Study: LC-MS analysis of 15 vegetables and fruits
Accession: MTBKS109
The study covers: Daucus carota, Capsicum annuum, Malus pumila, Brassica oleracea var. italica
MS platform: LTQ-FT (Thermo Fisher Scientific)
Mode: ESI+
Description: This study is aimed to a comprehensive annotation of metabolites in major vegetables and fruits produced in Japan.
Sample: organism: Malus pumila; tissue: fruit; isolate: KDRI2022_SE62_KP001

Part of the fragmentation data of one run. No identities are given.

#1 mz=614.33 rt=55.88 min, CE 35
strong (>30%): 596.44 524.00 567.96 599.45 577.91 303.28 566.22 542.24 564.69
medium (5-30%): 432.26

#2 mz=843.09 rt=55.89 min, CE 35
strong (>30%): 762.25 779.33 783.79 815.66 776.57 692.66 782.75 568.52 670.65 693.37

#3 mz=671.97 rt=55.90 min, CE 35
strong (>30%): 613.40 567.11 582.33 625.10 654.33 511.31 635.20 481.34 516.29 401.33

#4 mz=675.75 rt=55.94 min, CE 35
strong (>30%): 660.74 657.36 288.21 459.37 492.33 646.12
medium (5-30%): 448.61 471.20 578.71 577.35

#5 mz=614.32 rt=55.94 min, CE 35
strong (>30%): 596.19 452.41 605.43 582.43 601.20 547.59 567.66 523.70 467.08 578.07

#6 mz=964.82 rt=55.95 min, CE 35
strong (>30%): 885.56 832.34 681.49 950.87
medium (5-30%): 905.53 695.06 519.33 946.46 916.14

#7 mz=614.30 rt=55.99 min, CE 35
strong (>30%): 596.18 576.08 305.73 578.10
medium (5-30%): 592.72 565.80 523.77 452.37 567.58 407.34

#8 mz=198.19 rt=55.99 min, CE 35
strong (>30%): 96.90 82.87 106.88 94.95 80.91 120.95 68.82 92.97 128.03 114.02

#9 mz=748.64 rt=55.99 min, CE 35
strong (>30%): 731.40 729.95 633.34 724.97 730.74 669.76 688.21 711.99 444.40 692.97

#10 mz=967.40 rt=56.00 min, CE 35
strong (>30%): 743.56 967.27 906.71 885.73
medium (5-30%): 763.32 949.80 667.20 908.42

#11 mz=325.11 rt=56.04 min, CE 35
strong (>30%): 268.12
medium (5-30%): 269.18 289.03
weak (<5%): 307.27 212.07 271.10

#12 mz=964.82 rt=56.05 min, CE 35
strong (>30%): 385.96 811.97 928.92 946.53
medium (5-30%): 686.10

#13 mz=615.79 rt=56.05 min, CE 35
strong (>30%): 597.24 598.23
medium (5-30%): 557.26 566.28 595.79 423.13 607.18 453.21 525.29 481.16

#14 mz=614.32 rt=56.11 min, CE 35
strong (>30%): 596.07 524.18
medium (5-30%): 605.47 596.76 464.40 505.27 488.31 568.37 331.10 513.33

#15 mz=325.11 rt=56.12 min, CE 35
strong (>30%): 268.17
medium (5-30%): 269.16 288.88
weak (<5%): 307.20 212.04

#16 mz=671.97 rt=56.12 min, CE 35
strong (>30%): 639.59 653.40 567.20 650.74 654.31 627.84 516.19
medium (5-30%): 497.53 489.55 439.27

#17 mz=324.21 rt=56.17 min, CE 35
strong (>30%): 268.19
weak (<5%): 212.08

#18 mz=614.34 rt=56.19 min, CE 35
strong (>30%): 596.46 524.59 307.59 323.15 597.49 564.31 257.53
medium (5-30%): 540.25 488.05 554.60

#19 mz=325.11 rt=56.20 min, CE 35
strong (>30%): 268.14
medium (5-30%): 269.17 288.89
weak (<5%): 212.03 307.17 270.99

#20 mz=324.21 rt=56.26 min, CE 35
strong (>30%): 268.15
weak (<5%): 212.04

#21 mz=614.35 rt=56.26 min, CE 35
strong (>30%): 596.19 603.00
medium (5-30%): 440.47 297.29 600.51 597.19 491.24 472.20 586.91 349.42

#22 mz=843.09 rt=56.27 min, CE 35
strong (>30%): 800.41 670.32 423.23 818.62 629.30 568.59 591.56 512.18
medium (5-30%): 824.94 552.90

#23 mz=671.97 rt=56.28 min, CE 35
strong (>30%): 516.33 639.17 567.00
medium (5-30%): 411.38 567.67 654.68 548.51 653.85 517.20 384.30

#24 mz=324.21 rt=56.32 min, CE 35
strong (>30%): 268.11
weak (<5%): 212.07

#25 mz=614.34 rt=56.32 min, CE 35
strong (>30%): 596.18 601.25 593.48 595.35 544.78 306.44
medium (5-30%): 523.86 576.70 348.92 518.18

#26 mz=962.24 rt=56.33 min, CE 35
strong (>30%): 769.78 309.40 623.52 864.23 928.07 938.13
medium (5-30%): 340.91

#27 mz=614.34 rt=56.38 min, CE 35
strong (>30%): 596.00 523.26 596.90 518.07 547.04 578.05
medium (5-30%): 464.58 300.91 568.42 489.23

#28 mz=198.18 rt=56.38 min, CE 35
strong (>30%): 96.85 82.96 121.01 94.91 80.81 106.88 92.97 68.90
medium (5-30%): 99.97 111.02

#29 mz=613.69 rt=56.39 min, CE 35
strong (>30%): 595.31
medium (5-30%): 535.10 309.14 455.18 524.71 483.57 538.22 522.05 423.21 594.71

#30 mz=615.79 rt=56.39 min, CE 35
strong (>30%): 597.00 553.36 591.02 604.51 603.23 552.65 598.38 549.06 580.04 454.68

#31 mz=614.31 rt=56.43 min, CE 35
strong (>30%): 567.99 577.92 323.11 596.02 235.84 437.94 382.39 507.35 509.35 596.87

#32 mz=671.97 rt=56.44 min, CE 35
strong (>30%): 567.25 643.61 639.29 599.02 345.56 653.52 640.25 615.67 648.95 388.51

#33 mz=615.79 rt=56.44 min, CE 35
strong (>30%): 597.39 551.18
medium (5-30%): 555.63 455.30 609.25 527.36 615.56 554.32 436.90 235.01

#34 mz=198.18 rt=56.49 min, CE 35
strong (>30%): 82.87 96.96 92.96 94.90 68.88 106.96 80.84 121.01 110.96 113.99

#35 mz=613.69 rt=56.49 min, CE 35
strong (>30%): 595.26 441.58 553.64
medium (5-30%): 577.21 583.98 375.01 523.59 467.62 567.26 359.60

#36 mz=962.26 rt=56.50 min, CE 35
strong (>30%): 921.74 881.46 933.36 615.26 786.99 655.33
medium (5-30%): 581.02 590.68 884.37 806.86

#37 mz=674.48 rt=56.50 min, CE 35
strong (>30%): 616.19 656.43 349.59 603.61 639.29 526.05 632.67 536.13 627.65
medium (5-30%): 657.43

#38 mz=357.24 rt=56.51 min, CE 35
strong (>30%): 339.21
medium (5-30%): 283.23 209.14 321.20 315.86
weak (<5%): 269.07 311.23 297.02 197.16 213.15

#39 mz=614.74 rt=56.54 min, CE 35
strong (>30%): 596.48 597.32 569.21 440.27 490.00 583.96 239.07 323.13 555.29 400.20

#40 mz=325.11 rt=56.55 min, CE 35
strong (>30%): 268.12
medium (5-30%): 269.23 288.82
weak (<5%): 307.11 212.06

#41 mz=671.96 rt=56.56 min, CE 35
strong (>30%): 567.17 653.97 653.11 568.33 453.30 639.60 482.86
medium (5-30%): 367.56 541.20 481.33

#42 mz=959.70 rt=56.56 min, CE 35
strong (>30%): 778.98 941.14 860.13 959.54 394.81
medium (5-30%): 798.39 741.38

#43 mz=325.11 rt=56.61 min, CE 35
strong (>30%): 268.15
medium (5-30%): 269.13 288.84
weak (<5%): 306.96 212.13

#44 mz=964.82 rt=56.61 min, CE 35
strong (>30%): 965.08 594.61 832.71 924.23 955.36
medium (5-30%): 921.18

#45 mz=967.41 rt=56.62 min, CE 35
strong (>30%): 908.39 949.81 770.34 947.80 828.29 822.76 911.22
medium (5-30%): 852.66 805.24

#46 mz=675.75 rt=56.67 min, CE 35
strong (>30%): 657.40 658.21 586.52 634.94 389.59 315.25
medium (5-30%): 616.65 608.45 602.95 581.99

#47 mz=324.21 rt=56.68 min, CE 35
strong (>30%): 268.18
weak (<5%): 212.10

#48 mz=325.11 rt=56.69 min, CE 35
strong (>30%): 268.15
medium (5-30%): 269.20 288.81
weak (<5%): 212.10 307.26 271.05

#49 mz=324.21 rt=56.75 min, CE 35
strong (>30%): 268.12
weak (<5%): 212.09

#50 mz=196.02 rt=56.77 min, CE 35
strong (>30%): 137.87 138.93 154.98
medium (5-30%): 177.96 175.31 154.19 168.03 184.19 110.00
weak (<5%): 135.50

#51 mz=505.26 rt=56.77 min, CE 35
strong (>30%): 487.29 459.45 483.83 460.75 469.12
medium (5-30%): 434.26 423.82 488.73 483.18 445.34

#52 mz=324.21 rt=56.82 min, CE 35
strong (>30%): 268.15
weak (<5%): 212.03

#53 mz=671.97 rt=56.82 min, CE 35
strong (>30%): 653.88 581.43
medium (5-30%): 512.36 655.06 599.53 651.67 489.35 592.17 612.72 539.46

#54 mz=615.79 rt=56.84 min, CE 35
strong (>30%): 597.53 541.49 598.46 355.12 570.34 577.97
medium (5-30%): 326.23 596.06 556.01 526.12

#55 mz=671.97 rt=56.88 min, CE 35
strong (>30%): 653.32 640.56 604.83 455.41 650.74 654.61 329.23 225.29
medium (5-30%): 537.05 636.36

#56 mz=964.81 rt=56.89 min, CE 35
strong (>30%): 950.97 891.90 342.99 945.71 430.04
medium (5-30%): 874.21 587.23 529.57

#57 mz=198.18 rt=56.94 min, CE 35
strong (>30%): 82.93 97.00 94.86 121.07 106.95 68.93 80.99 93.00 110.98
medium (5-30%): 114.03

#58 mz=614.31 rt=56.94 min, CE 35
strong (>30%): 596.33 307.65
medium (5-30%): 558.71 569.54 568.21 523.82 554.45 553.25 533.03 427.25

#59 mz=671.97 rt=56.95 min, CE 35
strong (>30%): 580.59 640.14 630.20 567.00 627.06 636.11 634.03
medium (5-30%): 625.13 271.27 653.07

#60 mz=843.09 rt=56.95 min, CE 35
strong (>30%): 813.98
medium (5-30%): 543.64 749.11 816.39 750.05 375.23 398.47 688.28 783.66 823.88
